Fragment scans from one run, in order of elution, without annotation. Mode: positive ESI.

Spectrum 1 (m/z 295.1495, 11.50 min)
72.0823: 72
74.9281: 68
80.9453: 67
81.0691: 26
83.0884: 6
92.9953: 5
93.0301: 100
93.0674: 3
94.0020: 11
123.1143: 84
123.1585: 26
180.0694: 15
184.0707: 53
184.0993: 7
215.8633: 41
215.9180: 81
217.8597: 24
222.9186: 14
223.0041: 9
235.9340: 23
253.1405: 18
283.9519: 31

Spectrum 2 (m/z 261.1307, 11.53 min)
84.9576: 11
84.9892: 1
93.0682: 27
93.0928: 3
93.1062: 2
105.1297: 2
124.1225: 13
124.1327: 6
141.8696: 20
166.9356: 12
172.1637: 14
185.0591: 26
185.1291: 1
197.8662: 6
226.9587: 5
257.7892: 4
261.1309: 100

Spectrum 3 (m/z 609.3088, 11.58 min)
84.0441: 6
120.0781: 8
156.0993: 3
157.0939: 8
162.0859: 6
192.9458: 3
199.1057: 6
380.1721: 5
428.8578: 3
447.9353: 4
448.0976: 2
448.9494: 8
458.8188: 2
472.8630: 9
482.0328: 5
482.3006: 2
505.2902: 3
506.9107: 2
518.1893: 6
525.7482: 5
531.9023: 12
542.7968: 2
550.4421: 4
550.6216: 2
565.8369: 3
582.0682: 10
589.8938: 2
594.5098: 2
600.2278: 2
609.3093: 100

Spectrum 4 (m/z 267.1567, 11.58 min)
95.0839: 69
97.0654: 28
113.9622: 8
114.9430: 7
114.9688: 81
114.9997: 5
115.0337: 3
136.0825: 23
152.9446: 100
153.0152: 3
156.8895: 58
156.9284: 4
171.0975: 62
171.1411: 5
174.8752: 10
179.9913: 14
181.0819: 69
184.9035: 64
199.0022: 15
209.0749: 54
209.1185: 4
209.1361: 5
211.0245: 66
211.0877: 5
219.2203: 3

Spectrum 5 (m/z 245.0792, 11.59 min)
70.0633: 85
70.0886: 10
89.0315: 53
89.0695: 3
101.0574: 54
106.0654: 53
113.9769: 67
114.0033: 5
114.0240: 3
120.0791: 56
136.0596: 56
136.1024: 5
143.9778: 16
151.1128: 88
151.1444: 7
162.9450: 47
163.1459: 27
170.1537: 66
170.2054: 4
185.0629: 3
189.0991: 75
194.9694: 30
196.0845: 21
196.1139: 4
215.0851: 100
215.1492: 4

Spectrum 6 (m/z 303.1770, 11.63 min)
83.0480: 20
83.0727: 2
84.9635: 2
90.9753: 26
91.0296: 1
109.0996: 36
128.0475: 15
128.0787: 2
139.0693: 2
164.1104: 2
185.9298: 14
185.9748: 1
202.1506: 5
203.9009: 7
213.8951: 15
213.9282: 2
226.8628: 13
230.1714: 2
245.1311: 10
256.2964: 4
287.2090: 23
303.1778: 100

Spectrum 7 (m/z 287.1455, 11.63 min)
82.0389: 16
82.0646: 2
86.9812: 31
87.0076: 3
105.0682: 41
105.1440: 2
123.1144: 68
123.1577: 6
169.0830: 33
169.1219: 6
169.1581: 2
172.8594: 17
174.1307: 5
213.0383: 6
215.0658: 35
230.9986: 76
231.0862: 4
270.0561: 22
270.1431: 11
287.1461: 100

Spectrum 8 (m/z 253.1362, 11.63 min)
79.0540: 60
79.0788: 4
81.0311: 67
81.0555: 8
109.0981: 43
112.0751: 10
122.9853: 50
123.0156: 2
123.1137: 38
133.0843: 53
140.9167: 100
140.9876: 4
150.1256: 6
153.0469: 51
195.0338: 53
195.0987: 3
196.0483: 36
196.0939: 4
208.1312: 3
237.0343: 42

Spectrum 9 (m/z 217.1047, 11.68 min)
60.0427: 10
62.9814: 84
63.0263: 3
63.0335: 3
101.0570: 39
113.9640: 25
114.0343: 10
127.0492: 18
217.1011: 100

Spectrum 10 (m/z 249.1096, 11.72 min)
81.0685: 31
96.0881: 64
96.1347: 2
122.0221: 14
141.9969: 96
142.0267: 13
142.1841: 7
162.9099: 100
162.9803: 7
191.0669: 73
193.0815: 42
198.9231: 93
198.9590: 7
198.9836: 5
223.0767: 37
224.0454: 33
249.1074: 52

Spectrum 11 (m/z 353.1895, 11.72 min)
79.8953: 28
80.9464: 74
86.0946: 100
95.0469: 62
107.0849: 64
111.9062: 15
116.0439: 21
118.0846: 54
123.1152: 17
143.0926: 96
151.1087: 56
180.8936: 12
183.0635: 71
236.8454: 38
236.8712: 8
244.1114: 19
250.9089: 48
260.9106: 10
263.1175: 20
267.1565: 30
279.8581: 74
293.1232: 14
293.7162: 24
297.8266: 28
319.1147: 32
321.1660: 40
323.1636: 77
335.1855: 64
335.8582: 20
342.1664: 31
353.1919: 98

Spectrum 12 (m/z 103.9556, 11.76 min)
60.0433: 66
60.0776: 3
60.9856: 68
61.0122: 4
62.9286: 38
62.9819: 100
63.0045: 5
63.0197: 13
76.9322: 68
77.0410: 35
78.9912: 5
91.0136: 11
91.0544: 91
91.0884: 4

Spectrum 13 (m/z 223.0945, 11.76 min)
64.9258: 10
65.0384: 66
65.0786: 3
76.9266: 100
76.9646: 8
92.9650: 28
92.9782: 7
97.9922: 62
107.0844: 51
116.0041: 63
123.1141: 37
124.9869: 28
137.9616: 63
138.1422: 5
138.1639: 10
156.8896: 55
177.0154: 52
207.1005: 78
207.1684: 5

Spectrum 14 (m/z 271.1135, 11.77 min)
82.9430: 84
82.9618: 12
85.0002: 5
86.0122: 5
95.0857: 75
99.0453: 58
112.9046: 21
121.0293: 35
125.0969: 50
125.1228: 11
138.0260: 36
138.0392: 23
147.1129: 7
153.0989: 74
153.1543: 5
156.8876: 100
156.9608: 6
164.8693: 22
166.0557: 17
171.1146: 36
182.0560: 48
187.0585: 41
197.0771: 42
208.0257: 15
237.2250: 28
240.1252: 71
241.1372: 28
254.1397: 20
254.8541: 10

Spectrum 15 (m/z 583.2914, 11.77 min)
136.0611: 12
183.9860: 8
202.0132: 1
206.2050: 3
385.7032: 10
396.2878: 2
415.2692: 6
430.7545: 2
435.9459: 5
445.2162: 2
446.8746: 3
449.2473: 13
454.4556: 4
454.9988: 9
494.7118: 9
494.7572: 2
516.8462: 12
522.5227: 2
546.8252: 9
553.9462: 3
554.0132: 2
566.9955: 5
580.5288: 4
583.2970: 100

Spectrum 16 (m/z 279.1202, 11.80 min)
84.0825: 43
84.9623: 31
141.9396: 25
141.9808: 2
147.0804: 36
147.1171: 4
161.0451: 17
178.8643: 11
191.1049: 40
199.9236: 48
199.9629: 5
220.8121: 14
221.9459: 15
227.8689: 100
232.8690: 37
232.9225: 3
235.9974: 3
239.0070: 38
244.1718: 36
248.2765: 2
251.1315: 25
254.8387: 64
261.1050: 29
279.1208: 64

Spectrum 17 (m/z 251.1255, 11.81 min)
70.9901: 18
137.0275: 100
137.0536: 15
137.0731: 8
181.0718: 32
181.0944: 12
181.1320: 17
191.0707: 87
194.0861: 80
199.8047: 16
211.0280: 69
233.1138: 87
233.2016: 4
236.1718: 76
251.1225: 69

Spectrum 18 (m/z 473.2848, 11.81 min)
70.0631: 42
81.0711: 100
90.0631: 35
90.9787: 41
91.0196: 3
102.0907: 47
102.1327: 5
152.8604: 5
159.0396: 8
184.1655: 40
199.2241: 7
222.9101: 30
280.8872: 64
280.9322: 4
283.1039: 66
283.1473: 7
312.9009: 17
315.0424: 52
320.0642: 41
320.1005: 7
326.1932: 35
333.1629: 32
352.8314: 25
359.7843: 39
359.8890: 4
371.2111: 7
373.1967: 70
374.1052: 9
374.1934: 32
375.8423: 5
381.1338: 3
425.1334: 13
442.1145: 15
473.2850: 93

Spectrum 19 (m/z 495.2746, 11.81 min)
92.0215: 3
110.0718: 37
110.1174: 3
184.1708: 22
185.1725: 39
207.1046: 15
207.1385: 3
237.0597: 16
237.0944: 2
286.1632: 2
289.1740: 9
300.8992: 7
345.8817: 5
350.2199: 3
358.7429: 9
364.0622: 23
389.7083: 23
389.7644: 14
400.8785: 16
409.7967: 6
415.7656: 3
442.7804: 21
452.7941: 13
460.9052: 4
478.8606: 1
485.2801: 6
486.8570: 6
495.2758: 100

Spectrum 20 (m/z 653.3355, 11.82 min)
60.0447: 5
144.1222: 2
179.9875: 2
224.9664: 3
294.9264: 2
298.2014: 5
317.2317: 2
381.8694: 2
426.7492: 1
450.8327: 1
468.7285: 13
476.4274: 1
476.4643: 1
521.7037: 5
533.5163: 3
541.0500: 2
565.1278: 3
588.0071: 4
591.7531: 3
593.0699: 2
597.9526: 1
609.6324: 4
610.8010: 3
620.8649: 4
629.2987: 3
630.3295: 13
634.7643: 3
653.3314: 100

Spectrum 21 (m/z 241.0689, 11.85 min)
60.0443: 100
60.0848: 4
128.9487: 25
156.9458: 16
163.1093: 22
168.0238: 6
197.1087: 16

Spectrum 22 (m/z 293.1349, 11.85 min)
78.0399: 21
84.9571: 12
89.0592: 41
109.0249: 38
109.0557: 4
121.0287: 22
149.0935: 24
151.0387: 5
160.1316: 100
160.1853: 3
189.0406: 16
194.0238: 7
204.0162: 27
204.0495: 4
212.8269: 15
220.0539: 37
220.0898: 16
221.1153: 19
228.9099: 25
237.1107: 9
242.9650: 48
243.0310: 3
251.1874: 7
259.1260: 8
278.1421: 16
279.0183: 10
279.9997: 7
293.1351: 44

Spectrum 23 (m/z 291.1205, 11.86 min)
73.0264: 28
85.0634: 27
85.0838: 34
99.0424: 31
105.0310: 52
106.0770: 21
121.9914: 36
128.0445: 47
159.1625: 5
160.1319: 100
160.1796: 6
160.2062: 6
202.1059: 53
202.1566: 5
203.9758: 37
270.7947: 25
291.1189: 63

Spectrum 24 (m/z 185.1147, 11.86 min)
81.0682: 8
84.9586: 71
94.0636: 19
98.9606: 100
99.0041: 3
102.9544: 7
110.1386: 4
121.9537: 10
132.0791: 16
141.1380: 15
141.1624: 3

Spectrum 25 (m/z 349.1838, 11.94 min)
90.9765: 18
123.1133: 15
193.0456: 2
200.0974: 8
202.0544: 16
208.0732: 20
221.0778: 15
254.8660: 11
257.2876: 5
259.0878: 9
259.1204: 2
264.1609: 9
265.8233: 9
274.0533: 35
274.1276: 4
275.1205: 10
285.1599: 2
286.8711: 10
305.1541: 3
332.9858: 10
333.0069: 5
333.1662: 3
349.1830: 100

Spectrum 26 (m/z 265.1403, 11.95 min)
125.0237: 5
126.1681: 18
147.1129: 19
160.1281: 11
180.9351: 16
205.0815: 100
208.0063: 25
208.9445: 24
265.1427: 83

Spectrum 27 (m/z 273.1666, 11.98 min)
72.0827: 6
101.0582: 10
101.1022: 1
160.9907: 5
161.0774: 7
165.0878: 2
183.0662: 2
192.8642: 8
192.8946: 1
213.1500: 2
214.9133: 9
217.1016: 6
229.1294: 8
257.2245: 1
273.1672: 100

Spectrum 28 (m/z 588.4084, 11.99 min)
89.0581: 28
89.0975: 2
133.0847: 7
136.0609: 13
209.0376: 11
233.1338: 2
345.0761: 3
387.1148: 1
405.0907: 2
420.2093: 8
423.0440: 2
433.0781: 12
478.1494: 4
478.7311: 2
489.0943: 5
490.9945: 3
510.7909: 6
521.0228: 7
523.6210: 5
525.7974: 2
526.6425: 3
526.7873: 5
526.8752: 3
532.6724: 5
539.4879: 2
539.6478: 3
545.0604: 17
552.6729: 2
572.9419: 3
588.4080: 100

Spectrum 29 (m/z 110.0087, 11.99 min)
64.9785: 71
65.0033: 7
65.0173: 3
65.0377: 81
66.0419: 64
66.0779: 3
68.9305: 65
68.9826: 100

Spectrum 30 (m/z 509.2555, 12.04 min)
84.9091: 8
223.0894: 4
224.0437: 2
314.8401: 9
325.1445: 1
344.0813: 6
372.7888: 3
373.1834: 7
374.9397: 2
378.7534: 4
386.8238: 7
405.4745: 9
416.2478: 14
419.9247: 12
428.2289: 4
428.2602: 1
445.7959: 15
447.7240: 7
449.2188: 6
462.7968: 4
464.5265: 3
506.8680: 2
509.2543: 100

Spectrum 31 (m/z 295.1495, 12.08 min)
62.0740: 3
89.0589: 39
89.1078: 2
90.0636: 63
90.1132: 2
91.1197: 3
116.0668: 18
121.0607: 36
160.8689: 3
166.9562: 28
166.9937: 3
167.0141: 10
191.0934: 2
208.1022: 54
208.1711: 4
214.1181: 24
214.8747: 45
214.9548: 23
219.0986: 59
220.8694: 36
220.9094: 3
221.2776: 7
228.7926: 14
231.1389: 9
231.1658: 2
233.1113: 12
265.1392: 2
266.1702: 78
266.2759: 2
295.1510: 100

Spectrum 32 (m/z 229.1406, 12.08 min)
81.0683: 64
84.0542: 100
84.0782: 13
84.0929: 6
84.1063: 3
84.9614: 39
85.0036: 2
88.0371: 37
93.9745: 48
125.0713: 39
128.9442: 35
156.8884: 9
170.1550: 12
182.9321: 25
187.0434: 31
194.1450: 13
210.8525: 27

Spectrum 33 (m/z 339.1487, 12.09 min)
81.0687: 97
81.1089: 6
99.0444: 100
99.0636: 18
109.0214: 22
112.0480: 55
138.0642: 83
138.0985: 7
153.0473: 28
160.9896: 61
161.0144: 8
173.0667: 53
180.0321: 37
187.0559: 6
187.2053: 8
201.9606: 27
207.0643: 36
207.0935: 34
209.0757: 20
222.1071: 9
240.0033: 24
251.1629: 28
253.0526: 24
254.9128: 80
254.9429: 10
297.9467: 10
307.1505: 11

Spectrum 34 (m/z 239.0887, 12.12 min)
74.9302: 70
85.0640: 47
89.0564: 50
89.0932: 3
91.0531: 30
92.0465: 89
92.0842: 3
94.0080: 8
99.0428: 64
99.0820: 5
99.0992: 3
123.0776: 27
124.9383: 33
124.9713: 3
142.0679: 6
145.0642: 100
145.0998: 11
145.1268: 5
150.8582: 7
182.1115: 16
194.0871: 19
198.9320: 32
199.0086: 8
204.9043: 29
213.0744: 45
213.1043: 6

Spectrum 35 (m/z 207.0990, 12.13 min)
73.0641: 71
91.0541: 91
91.0802: 6
135.0547: 96
141.9206: 100
141.9888: 13
143.1688: 4
147.9958: 28
154.0630: 18
165.1106: 9
177.9090: 9

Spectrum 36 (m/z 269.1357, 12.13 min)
64.0901: 4
78.0273: 5
81.0688: 16
109.0224: 8
121.0990: 100
121.1352: 5
123.0402: 61
123.0882: 3
124.1209: 8
139.0339: 69
139.0864: 3
143.8858: 4
156.8579: 6
156.8868: 21
158.0027: 50
158.1787: 13
181.0853: 41
181.1187: 2
183.1133: 13
189.9888: 26
195.0962: 19
209.1131: 50
209.9375: 18

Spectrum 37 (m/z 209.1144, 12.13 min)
70.9560: 42
109.0291: 77
122.9731: 63
123.0381: 2
123.0868: 33
152.9787: 100
153.0282: 5
167.9115: 10
168.1190: 10
183.0922: 42
183.1298: 3
183.1463: 3

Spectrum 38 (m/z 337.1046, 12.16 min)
89.0575: 90
112.9883: 41
135.1020: 27
145.0148: 19
145.0477: 100
171.0069: 56
177.1091: 23
194.9810: 24
205.0877: 39
224.1189: 21
225.9058: 35
229.0803: 60
240.9346: 41
249.1415: 61
250.0753: 30
252.1233: 56
254.0950: 63
254.8402: 34
258.1848: 26
274.8237: 42
277.0963: 12
294.0027: 54
295.1450: 42
297.0615: 50
307.1458: 33
320.7315: 11

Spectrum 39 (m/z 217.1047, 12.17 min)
73.0616: 8
88.9515: 61
88.9789: 5
90.9736: 64
90.9931: 10
91.0058: 3
91.0565: 62
109.0502: 69
109.0771: 6
138.9790: 59
139.0199: 5
139.0486: 4
142.9943: 10
144.9161: 100
144.9493: 11
144.9904: 14
217.1028: 93

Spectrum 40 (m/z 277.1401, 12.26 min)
61.0550: 3
80.9462: 63
80.9680: 7
80.9960: 2
90.9764: 100
91.0138: 9
91.0428: 2
101.9480: 85
101.9851: 5
135.0816: 5
157.1624: 10
157.1856: 2
183.0617: 24
189.0419: 52
194.0730: 14
204.9661: 7
207.1566: 68
207.2070: 5
207.2283: 3
209.1600: 5
216.9367: 10
220.0727: 12
237.0055: 32
259.1290: 39
260.9133: 33
260.9667: 3
261.1414: 16
275.2346: 9
277.1417: 89

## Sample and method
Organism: Homo sapiens
Mass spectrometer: 6540 Q-TOF LC/MS
Study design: Human MAIT cells from healthy donors were stimulated for 16 h with cytokines (IL-12/IL-18), anti-CD3/CD28 antibodies or both, and compared with unstimulated cells. The study asks how TCR-dependent and TCR-independent stimulation change the intracellular metabolome.
Treatment: unstimulated control
Material: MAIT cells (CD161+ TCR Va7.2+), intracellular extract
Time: 16 h
Project: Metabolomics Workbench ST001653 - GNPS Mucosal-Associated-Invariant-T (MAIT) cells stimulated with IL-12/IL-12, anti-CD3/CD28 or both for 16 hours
